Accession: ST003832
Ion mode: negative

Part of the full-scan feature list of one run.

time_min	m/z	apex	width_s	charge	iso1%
8.15	279.173	9.6e4	4	-	-
8.15	266.999	7.6e4	10	-	-
8.15	280.984	6.7e4	3	-	-
8.15	318.084	6.6e4	6	-	-
8.15	231.052	6.2e4	7	-	-
8.15	245.078	4.8e4	3	-	-
8.15	325.059	4.5e4	7	-	-
8.17	261.942	8.4e4	19	-	-
8.17	262.066	5.8e4	9	-	-
8.18	100.988	2.2e5	10	-	-
8.18	351.075	1.2e5	16	-	-
8.18	374.114	1.1e5	13	-	-
8.18	294.084	1.0e5	4	-	-
8.18	497.024	8.3e4	4	-	-
8.18	367.051	8.2e4	12	-	-
8.18	329.063	8.0e4	18	-	-
8.18	365.085	7.6e4	6	-	-
8.18	228.999	7.3e4	4	-	-
8.18	316.061	6.3e4	3	-	-
8.18	418.997	6.3e4	9	-	-
8.18	244.987	6.1e4	3	-	-
8.18	332.044	6.0e4	6	-	-
8.18	397.943	5.7e4	3	-	-
8.18	431.032	5.3e4	4	-	-
8.20	101.005	5.1e5	7	-	-
8.20	173.070	4.7e5	10	-	-
8.20	278.933	2.8e5	4	-	-
8.20	395.046	1.5e5	12	-	-
8.20	315.035	1.2e5	10	-	-
8.20	277.937	8.7e4	6	-	-
8.20	404.058	8.0e4	7	-	-
8.20	345.069	8.0e4	16	-	-
8.20	339.059	7.7e4	4	-	-
8.23	279.066	4.0e5	18	-	-
8.23	163.080	2.4e5	7	-	-
8.23	278.072	2.2e5	7	-	-
8.23	377.035	1.7e5	10	-	-
8.23	321.064	1.4e5	15	-	-
8.23	256.237	1.3e5	4	-	-
8.23	293.037	1.0e5	4	-	-
